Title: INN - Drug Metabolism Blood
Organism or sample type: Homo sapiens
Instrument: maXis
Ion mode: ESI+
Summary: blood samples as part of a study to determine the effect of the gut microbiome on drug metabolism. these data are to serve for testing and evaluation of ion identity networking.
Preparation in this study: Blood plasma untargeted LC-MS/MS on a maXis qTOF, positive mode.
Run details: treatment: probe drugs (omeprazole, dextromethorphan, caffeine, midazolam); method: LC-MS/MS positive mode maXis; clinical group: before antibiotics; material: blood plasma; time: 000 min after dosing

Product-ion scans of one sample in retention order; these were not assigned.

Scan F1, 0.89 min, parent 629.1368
mass/charge;INTENSITY
203.0763;1088
293.1096;1631
315.0794;2688
316.0812;1661
337.0608;10000
338.0608;2386
354.0250;1208
387.9716;1329
625.1670;1148
626.0306;1238

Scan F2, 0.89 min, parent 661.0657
mass/charge;INTENSITY
261.9920;1991
315.0823;10000
316.0894;3484
317.0824;2539
372.0030;2090
383.0081;1642
529.0502;1891
545.0958;1642
546.0598;1394
589.1071;1592

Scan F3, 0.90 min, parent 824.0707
mass/charge;INTENSITY
202.9818;555
203.0510;6440
235.0968;432
315.0785;2188
456.9337;416
644.0114;10000
644.9205;801
645.0203;3235
645.0997;709
647.0812;770

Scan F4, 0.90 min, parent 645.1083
mass/charge;INTENSITY
132.0741;2228
235.0900;1942
235.2027;1485
311.0236;3143
351.0102;2685
353.0265;10000
355.0311;2343
371.0423;1428
631.0510;1599
645.1029;2170

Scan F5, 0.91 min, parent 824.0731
mass/charge;INTENSITY
203.0522;7700
235.0891;578
293.0981;536
315.0787;2976
317.0845;550
642.5906;479
643.7975;395
644.0083;10000
645.0219;1199
749.0123;437

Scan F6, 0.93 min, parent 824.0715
mass/charge;INTENSITY
203.0512;5854
205.0625;521
315.0805;2483
316.0796;421
373.9660;421
460.9106;410
618.0362;399
643.8932;510
644.0125;10000
645.0085;1719

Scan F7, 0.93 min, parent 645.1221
mass/charge;INTENSITY
266.0289;1667
293.0974;1551
294.1034;1896
350.0150;1782
353.0263;10000
355.0242;1782
368.9893;1437
371.0284;2586
645.1307;2183

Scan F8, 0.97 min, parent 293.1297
mass/charge;INTENSITY
132.0644;4143
160.0600;10000
161.0622;586

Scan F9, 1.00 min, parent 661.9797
mass/charge;INTENSITY
296.9561;2029
315.0820;9859
316.0683;2103
375.0087;3840
523.5166;2755
546.0528;3262
609.6522;2319
621.8558;3117
622.0304;4058
659.9850;10000

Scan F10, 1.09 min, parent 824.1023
mass/charge;INTENSITY
203.0520;5908
204.0530;676
383.1106;377
643.9156;370
644.0108;10000
645.0132;1517
646.0371;424

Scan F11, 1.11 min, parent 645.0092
mass/charge;INTENSITY
126.9483;2829
203.0463;4040
324.0047;2525
352.9928;3131
353.0267;10000
361.0529;3233
426.8667;2020
438.9747;2223
465.8801;2121
644.9996;9089

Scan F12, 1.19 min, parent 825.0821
mass/charge;INTENSITY
203.0535;4949
204.0551;529
644.0101;10000
645.0073;1309
646.0280;352

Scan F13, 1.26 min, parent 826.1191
mass/charge;INTENSITY
188.0689;1201
203.0514;4922
205.0970;1992
206.1011;610
455.9778;349
622.0267;4922
623.0391;1060
644.0106;10000
645.0090;1965

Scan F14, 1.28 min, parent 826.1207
mass/charge;INTENSITY
188.0718;1047
203.0518;7368
205.0970;2267
622.0298;7598
623.0327;815
644.0114;10000
645.0120;1375

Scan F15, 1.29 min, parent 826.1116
mass/charge;INTENSITY
188.0715;1037
203.0520;5181
204.0546;584
205.0977;2664
622.0297;6777
623.0357;1092
643.9155;327
644.0116;10000
645.0105;1451

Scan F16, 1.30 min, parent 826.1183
mass/charge;INTENSITY
188.0728;687
203.0526;5337
205.0973;1740
622.0276;8599
623.0374;994
643.9434;458
644.0105;10000
645.0148;1881

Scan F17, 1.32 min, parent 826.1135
mass/charge;INTENSITY
188.0722;1940
203.0538;5063
205.0969;3101
206.1081;368
540.0005;431
622.0305;10000
623.0388;638
643.8875;353
644.0122;7979
645.0115;959

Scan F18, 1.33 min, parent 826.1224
mass/charge;INTENSITY
188.0720;1669
189.0811;528
203.0516;3730
205.0983;2693
206.0993;496
221.0649;351
622.0305;9595
623.0314;2067
644.0111;10000
645.0115;1071

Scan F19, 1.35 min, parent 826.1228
mass/charge;INTENSITY
188.0701;2659
203.0522;6191
204.0550;372
205.0986;4067
622.0294;10000
623.0317;3020
624.0306;398
644.0084;9160
645.0133;950
646.0302;367

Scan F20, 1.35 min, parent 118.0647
mass/charge;INTENSITY
117.0597;1403
118.0645;10000
118.0862;4207

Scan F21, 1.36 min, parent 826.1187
mass/charge;INTENSITY
188.0689;1958
203.0521;4475
205.0961;3176
206.1003;351
622.0276;8613
623.0317;1478
624.0379;514
644.0093;10000
645.0165;1760
646.0179;316

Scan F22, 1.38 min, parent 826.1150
mass/charge;INTENSITY
188.0702;1886
203.0526;3308
205.0972;2776
206.1006;332
622.0291;10000
623.0270;1660
643.9233;370
644.0138;6938
645.0195;921

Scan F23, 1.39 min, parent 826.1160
mass/charge;INTENSITY
188.0697;2456
203.0532;3701
205.0971;3701
393.9752;450
540.0106;443
622.0311;10000
623.0366;746
624.0339;507
644.0098;6060
645.0148;1781

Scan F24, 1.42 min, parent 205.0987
mass/charge;INTENSITY
144.0790;520
146.0591;1832
159.0914;684
170.0604;326
188.0699;10000
189.0736;1039
205.0980;1182

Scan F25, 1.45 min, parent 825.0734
mass/charge;INTENSITY
146.0587;322
188.0707;598
203.0534;5957
205.0514;340
205.1030;515
280.9484;349
622.0322;2756
623.0342;974
644.0098;10000
645.0167;1885

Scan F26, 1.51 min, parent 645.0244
mass/charge;INTENSITY
203.0543;3302
356.0607;10000
404.8837;3595
422.2995;3885
432.9195;3691
463.1577;5146
480.9664;3885
492.5163;4954
638.8294;4372
643.4009;3691

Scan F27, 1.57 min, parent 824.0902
mass/charge;INTENSITY
135.0048;396
203.0518;5039
204.0528;366
205.0905;498
563.8206;447
576.0192;345
637.3062;396
644.0084;10000
645.0148;1067
690.7938;417

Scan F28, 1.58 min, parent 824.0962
mass/charge;INTENSITY
203.0529;5396
204.0595;740
471.8890;548
474.8186;346
493.9839;365
599.4030;308
622.0411;721
644.0139;10000
645.0106;1520
646.0159;548

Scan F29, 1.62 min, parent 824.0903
mass/charge;INTENSITY
203.0519;3855
204.0557;681
644.0120;10000
644.6934;313
645.0184;1138

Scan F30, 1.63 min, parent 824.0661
mass/charge;INTENSITY
203.0530;3853
436.9651;316
517.4026;424
569.4202;341
586.9807;333
644.0091;10000
645.0134;1772
663.3151;333

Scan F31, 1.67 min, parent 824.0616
mass/charge;INTENSITY
203.0541;7231
204.0587;682
311.0037;332
316.9130;360
390.9292;313
394.8772;408
504.9178;322
536.9301;341
644.0129;10000
645.0142;1848

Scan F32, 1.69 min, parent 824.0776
mass/charge;INTENSITY
203.0508;6885
204.0579;1364
226.9616;481
329.0060;533
516.9734;545
617.9542;545
643.9243;637
644.0114;10000
645.0068;1624
646.0085;857

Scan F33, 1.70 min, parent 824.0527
mass/charge;INTENSITY
201.0435;363
202.9969;373
203.0519;5581
389.9742;354
622.0299;401
639.5045;392
644.0093;10000
644.3000;354
645.0164;1566
646.0208;718

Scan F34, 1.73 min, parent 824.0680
mass/charge;INTENSITY
134.9995;446
203.0536;5610
204.0530;869
205.0981;400
462.9035;434
554.8461;366
622.0380;766
643.9269;503
644.0105;10000
645.0222;1166

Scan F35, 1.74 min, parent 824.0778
mass/charge;INTENSITY
143.0325;302
203.0532;5356
204.0585;587
542.9252;338
568.6948;329
621.7853;338
623.0447;409
630.8555;409
644.0123;10000
645.0098;1317

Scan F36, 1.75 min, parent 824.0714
mass/charge;INTENSITY
203.0519;4653
204.0547;308
394.7812;301
644.0095;10000
645.0128;1654
646.0242;554
671.4580;301
685.0007;322

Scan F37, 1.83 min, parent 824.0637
mass/charge;INTENSITY
203.0534;3352
204.0495;388
355.8514;338
514.8477;359
530.7737;323
644.0095;10000
645.0125;1816

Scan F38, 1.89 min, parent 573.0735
mass/charge;INTENSITY
104.0374;1628
166.0611;1108
175.0895;2216
183.0767;1271
250.8854;1172
317.1455;1302
329.7067;1140
388.1499;1172
447.1579;1140
573.0676;10000

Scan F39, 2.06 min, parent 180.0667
mass/charge;INTENSITY
105.0325;10000
106.0357;1556
128.9536;1007
129.9546;439
133.0019;604
134.0676;696

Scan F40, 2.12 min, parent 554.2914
mass/charge;INTENSITY
110.0698;1741
165.1139;1570
201.0317;1262
209.1405;3276
210.1413;1638
237.1298;1638
238.1375;1229
291.9750;1262
302.9429;1296
554.2950;10000

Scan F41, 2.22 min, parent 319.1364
mass/charge;INTENSITY
152.8656;555
187.9829;832
230.0688;614
250.8640;654
277.9247;772
284.0893;594
298.0708;832
302.2054;950
317.2088;1366
319.1354;10000

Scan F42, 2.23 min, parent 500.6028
mass/charge;INTENSITY
120.0786;2286
225.1022;1583
322.1582;1934
357.6858;1658
414.7195;1859
428.2222;1859
430.2142;2162
492.2612;2262
494.9275;2563
500.6024;10000

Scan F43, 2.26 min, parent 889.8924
mass/charge;INTENSITY
186.0770;4740
274.0924;9980
275.0953;3820
292.1035;4280
739.1827;4676
805.3767;4030
841.5452;8391
841.7126;10000
841.8840;9040
889.9009;4530

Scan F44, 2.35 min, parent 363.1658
mass/charge;INTENSITY
114.9475;1005
151.1108;788
153.1432;897
211.9495;924
305.1520;761
317.8662;734
336.8266;1332
357.6951;788
361.2465;761
363.1643;10000

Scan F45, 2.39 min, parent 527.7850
mass/charge;INTENSITY
145.0615;7368
193.0878;5581
398.9608;4526
402.2150;8945
452.2255;8843
470.2565;10000
486.2289;5791
498.1903;5156
509.2509;8735
525.5236;4736

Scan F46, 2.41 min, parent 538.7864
mass/charge;INTENSITY
170.9087;1890
219.1142;1981
264.9230;1843
286.1456;2166
485.7362;2028
501.7688;2120
509.2412;1890
529.7798;2673
535.9545;2996
538.7839;10000

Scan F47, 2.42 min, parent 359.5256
mass/charge;INTENSITY
86.0584;2104
120.0812;10000
175.1183;3481
210.1222;5400
237.1393;1455
254.1594;3350
263.1369;1610
322.1894;3142
323.1926;2026
329.6706;3689

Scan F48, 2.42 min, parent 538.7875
mass/charge;INTENSITY
254.8695;1160
275.1199;859
323.0684;975
333.1413;719
427.1414;836
461.7361;952
465.0686;859
480.2235;1230
530.2681;882
538.7825;10000

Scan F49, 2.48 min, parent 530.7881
mass/charge;INTENSITY
175.1201;94
193.0807;186
397.8197;78
413.7983;108
452.7512;94
491.8868;81
522.2803;164
522.7926;89
528.7418;79
530.7877;10000

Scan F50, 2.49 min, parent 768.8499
mass/charge;INTENSITY
274.1062;1108
445.2508;808
460.1732;570
574.2905;829
575.2979;460
645.3324;1637
675.8181;542
758.4171;546
759.8538;439
768.8493;10000

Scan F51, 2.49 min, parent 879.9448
mass/charge;INTENSITY
144.0656;1227
173.1241;1896
179.0335;1431
186.0797;3308
204.0869;1561
274.0941;10000
292.1053;1617
295.1360;1338
766.4019;1338
766.6507;1505

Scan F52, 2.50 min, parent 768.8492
mass/charge;INTENSITY
187.0688;869
445.2518;1591
460.1683;753
574.2870;1089
632.2153;660
645.3385;1229
676.3081;557
758.4202;1095
759.8425;728
768.8467;10000

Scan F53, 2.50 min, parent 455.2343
mass/charge;INTENSITY
110.0721;4336
111.0739;1428
129.1018;2020
214.0947;1207
226.1533;4065
257.1412;1503
285.1341;2413
310.1304;1281
414.1979;1503
455.2396;10000

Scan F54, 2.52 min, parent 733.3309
mass/charge;INTENSITY
136.0766;4238
165.0527;3091
175.1135;2693
182.0822;6860
187.0695;2810
239.1023;6558
353.1456;3044
645.3340;5669
646.3317;2366
733.3277;10000

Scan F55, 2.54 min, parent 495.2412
mass/charge;INTENSITY
120.0806;452
165.8544;544
169.1372;518
175.0844;465
226.1152;425
331.3744;518
334.9889;531
447.6724;677
469.1862;505
495.2451;10000

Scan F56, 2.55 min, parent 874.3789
mass/charge;INTENSITY
173.1285;582
240.1366;608
274.0936;1119
292.0997;538
413.2343;714
440.2422;626
497.2020;758
674.3335;723
872.4226;635
874.3774;10000

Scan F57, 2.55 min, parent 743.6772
mass/charge;INTENSITY
173.1259;1439
230.0759;1702
239.1003;1597
337.1496;3926
382.1804;2095
497.1811;1702
680.3455;5498
703.8938;1361
740.5246;1519
743.6764;10000

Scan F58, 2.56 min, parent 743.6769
mass/charge;INTENSITY
197.1265;868
337.1522;1119
354.1777;780
440.1812;755
644.0253;969
680.3452;1824
738.0006;1333
740.1860;717
740.6982;792
743.6729;10000

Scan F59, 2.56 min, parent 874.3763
mass/charge;INTENSITY
156.0788;1500
213.1037;829
240.1322;657
390.2105;685
527.2717;1200
724.2762;1028
743.6641;685
821.3691;743
856.8564;886
874.3736;10000

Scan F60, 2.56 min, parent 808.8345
mass/charge;INTENSITY
144.0663;1907
388.2244;1344
445.2509;1406
501.8939;1344
621.2795;1344
645.3253;2375
646.3337;2000
667.3237;1719
726.3228;1250
808.8283;10000

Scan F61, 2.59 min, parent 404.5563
mass/charge;INTENSITY
86.0951;2142
159.0927;2471
173.1295;2351
175.1174;4255
251.1497;6519
252.1486;2411
271.1793;2947
288.2003;9229
339.6767;2678
401.2900;10000

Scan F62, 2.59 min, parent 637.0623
mass/charge;INTENSITY
86.0946;6152
157.1341;10000
185.1263;4434
437.8813;3196
605.7975;2817
633.0612;3677
634.6075;2886
634.7553;3643
634.9024;3745
635.0390;4604

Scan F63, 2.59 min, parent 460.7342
mass/charge;INTENSITY
120.0807;1149
217.1333;610
263.1391;10000
264.1391;2040
330.1684;530
350.1696;787
355.1925;988
424.2357;707
451.7296;570
460.7373;1559

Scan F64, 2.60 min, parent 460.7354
mass/charge;INTENSITY
263.1395;10000
264.1437;1677
320.6615;694
329.6648;490
350.1745;889
378.1961;1613
378.6956;646
451.7305;856
452.2361;467
460.7350;1901

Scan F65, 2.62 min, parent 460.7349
mass/charge;INTENSITY
254.1577;734
263.1387;10000
264.1391;1416
329.6704;1011
350.1693;1229
369.1917;1071
378.1951;1505
378.7018;966
452.2299;869
460.7307;1708

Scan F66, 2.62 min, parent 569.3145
mass/charge;INTENSITY
197.1222;541
330.1852;554
428.7202;528
466.9183;554
488.2358;541
492.9070;837
506.0564;567
556.4881;580
566.5015;645
569.3168;10000

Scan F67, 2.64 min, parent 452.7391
mass/charge;INTENSITY
120.0792;1632
263.1381;10000
264.1439;3018
322.1789;936
350.1734;2429
361.1867;746
363.2124;759
370.1982;1018
443.7325;892
452.7368;1531

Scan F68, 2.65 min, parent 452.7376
mass/charge;INTENSITY
263.1387;10000
264.1415;1244
312.6667;703
321.6717;983
350.1699;892
361.1943;884
370.1998;1320
371.2037;549
408.2354;739
452.7377;2416

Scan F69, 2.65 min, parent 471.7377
mass/charge;INTENSITY
86.0957;10000
110.0712;880
132.1003;5591
190.1033;999
245.1848;1855
296.1451;1249
324.1534;2722
397.1901;1713
453.1831;1475
456.7067;1605

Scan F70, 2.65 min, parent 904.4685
mass/charge;INTENSITY
185.0412;419
254.1648;419
292.1005;428
324.2051;464
563.5654;491
860.2138;455
877.8171;437
901.2122;500
902.4102;410
904.4699;10000

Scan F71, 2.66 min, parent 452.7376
mass/charge;INTENSITY
120.0806;687
263.1394;10000
264.1432;1836
312.6650;587
350.1714;1150
361.1890;624
370.1960;1461
370.7009;594
408.2374;793
452.7376;1746

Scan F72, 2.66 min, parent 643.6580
mass/charge;INTENSITY
173.1283;10000
174.1321;1225
201.1232;6816
272.1595;1047
467.2518;1047
520.2718;1091
561.2629;1358
580.2274;1069
636.9064;1069
643.6622;2451

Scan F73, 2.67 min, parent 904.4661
mass/charge;INTENSITY
375.1731;1236
456.2574;979
563.8181;649
757.3990;673
846.6311;967
865.5863;955
877.4038;685
887.4506;1420
888.8577;759
904.4646;10000

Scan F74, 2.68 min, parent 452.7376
mass/charge;INTENSITY
120.0796;983
254.1615;731
263.1393;10000
264.1406;1423
312.6649;983
350.1721;944
361.1929;813
370.1994;1136
443.7317;780
452.7409;1998

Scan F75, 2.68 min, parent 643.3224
mass/charge;INTENSITY
173.1291;10000
201.1243;3140
202.0686;2920
240.0934;3870
313.1566;2920
553.3755;3430
558.1718;3066
561.2795;2773
580.2741;4233
620.3513;3503

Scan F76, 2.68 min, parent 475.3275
mass/charge;INTENSITY
143.0800;1108
203.1126;984
274.9047;1046
300.8394;1570
321.3211;1077
325.7791;1046
457.7019;1169
460.7125;1477
460.7859;1169
475.3297;10000

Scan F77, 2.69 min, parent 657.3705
mass/charge;INTENSITY
328.1729;682
358.0079;699
410.2134;734
430.4032;682
455.0104;664
456.0929;944
592.8597;647
614.7930;647
642.9669;961
657.3640;10000

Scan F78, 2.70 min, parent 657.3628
mass/charge;INTENSITY
86.0584;5242
233.1426;3791
283.2845;4111
421.7028;4918
528.1990;3791
537.6495;5484
544.9163;8222
545.2527;10000
552.9714;3869
620.7294;3869

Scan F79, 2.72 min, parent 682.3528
mass/charge;INTENSITY
263.1394;5535
515.6097;3546
539.9180;4138
540.2545;3761
554.8300;4353
577.2695;6127
577.7639;5482
578.2849;3816
680.3557;3386
682.3547;10000

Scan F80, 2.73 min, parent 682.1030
mass/charge;INTENSITY
155.0798;1683
156.0854;1323
263.1375;4446
310.1407;1726
498.2861;1497
539.9178;2230
555.3290;2115
577.2769;1382
677.6013;1367
682.1053;10000

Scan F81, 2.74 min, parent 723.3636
mass/charge;INTENSITY
86.0938;7251
234.1313;2788
367.2356;9370
395.2244;4163
540.5947;4126
591.6248;10000
591.9572;6504
592.2847;5352
592.6237;6543
723.3554;6655

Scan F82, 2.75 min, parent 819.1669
mass/charge;INTENSITY
127.0875;1351
227.1092;1431
263.1396;2439
264.1399;1713
527.7361;2600
577.2907;1572
755.1340;1290
792.3487;1330
814.9420;1633
819.1625;10000

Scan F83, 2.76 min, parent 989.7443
mass/charge;INTENSITY
382.1801;1667
400.2021;1390
743.0665;1493
780.7432;1632
831.7817;1458
915.9252;1528
924.4825;2223
957.0601;1563
972.0463;1458
989.7440;10000

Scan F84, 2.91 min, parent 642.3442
mass/charge;INTENSITY
149.0629;4094
227.1484;5620
337.2484;4666
397.6849;3713
412.3060;4475
430.2961;10000
431.3031;4475
448.3081;9331
466.3154;5142
561.7390;4094

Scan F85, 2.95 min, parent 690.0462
mass/charge;INTENSITY
86.0964;1217
129.0979;1768
173.1275;10000
201.1224;4268
217.1320;1113
245.1272;1034
473.2725;903
626.7838;942
656.5223;1165
657.1953;851

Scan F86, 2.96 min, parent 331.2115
mass/charge;INTENSITY
155.0838;563
185.0497;563
193.1203;991
216.9807;721
225.8828;698
268.8538;586
277.2439;1014
294.0318;1104
329.1917;1757
331.2098;10000

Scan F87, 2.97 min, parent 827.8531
mass/charge;INTENSITY
128.1045;1726
173.1283;2175
218.1337;1772
470.7656;1820
686.3906;1537
787.4238;3523
787.6225;1772
787.8279;1560
788.0231;4492
827.8444;10000

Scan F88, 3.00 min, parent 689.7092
mass/charge;INTENSITY
173.1275;10000
201.1201;2056
227.1001;1565
233.1665;1729
344.1975;1472
592.8281;1776
593.8425;1565
653.7266;1729
656.6891;2360
675.9107;1682

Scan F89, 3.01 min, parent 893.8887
mass/charge;INTENSITY
183.1159;2839
201.0875;3260
226.1539;4523
251.1186;2332
767.1280;4973
767.4320;2304
767.7781;3343
872.1641;2388
872.5023;2500
893.8842;10000

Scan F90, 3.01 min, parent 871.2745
mass/charge;INTENSITY
129.1027;9696
218.1127;7576
696.3950;8183
729.7488;10000
764.0342;7725
771.3714;7272
773.1667;7123
852.8149;9089
853.4425;7272
857.4857;7576

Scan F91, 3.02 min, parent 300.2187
mass/charge;INTENSITY
85.0259;1425
132.9392;986
156.9561;1151
194.9395;1370
214.0927;1233
241.1407;1123
258.0043;1041
258.8871;1205
281.0290;1233
300.2167;10000

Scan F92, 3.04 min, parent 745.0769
mass/charge;INTENSITY
86.0952;7324
129.1002;5117
443.2674;6948
699.3491;5635
699.8641;4976
734.1034;10000
734.4280;7510
734.7629;8779
742.4166;7041
742.5732;4883

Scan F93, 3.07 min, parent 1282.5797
mass/charge;INTENSITY
138.0539;7266
168.0676;3235
204.0853;10000
274.0902;6616
292.1038;4602
366.1408;7861
629.2719;2339
657.2347;2537
1171.9218;2438
1253.8096;2737

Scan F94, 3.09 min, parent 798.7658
mass/charge;INTENSITY
186.1179;2368
215.1342;3215
243.1322;8423
245.1353;3186
314.1699;10000
315.1798;2983
399.2665;4414
427.2553;4065
470.7603;2280
473.2783;3303

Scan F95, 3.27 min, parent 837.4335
mass/charge;INTENSITY
120.0796;974
187.1431;4050
215.1382;3701
217.1322;2021
272.1722;1098
328.2234;2825
343.2096;10000
344.2108;1931
427.2904;1838
837.4400;1013

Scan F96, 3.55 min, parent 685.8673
mass/charge;INTENSITY
84.0422;2551
86.0953;10000
120.0793;5586
129.0991;2067
132.0793;1608
160.0954;1556
195.0781;1556
377.2184;1556
654.9331;2500
663.2328;1582

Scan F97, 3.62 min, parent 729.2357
mass/charge;INTENSITY
269.0501;638
323.0833;581
499.1422;2800
500.1461;957
517.1520;10000
518.1575;2891
519.1630;750

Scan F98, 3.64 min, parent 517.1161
mass/charge;INTENSITY
185.0963;10000
261.0436;1646
274.0135;2302
306.0388;1929
320.0172;5088
322.0187;1729
473.1255;8506
474.1309;3250
475.1275;2510
515.1143;4954

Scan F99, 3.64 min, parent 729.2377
mass/charge;INTENSITY
269.0490;638
287.0595;636
499.1415;2747
500.1467;1282
501.1521;327
517.1536;10000
518.1540;3313
519.1594;481

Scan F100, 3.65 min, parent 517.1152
mass/charge;INTENSITY
184.0890;1885
185.0962;7261
261.0423;3684
306.0400;3855
320.0218;4412
473.1273;10000
474.1277;6230
475.1223;3213
515.1181;4946
517.1077;3662
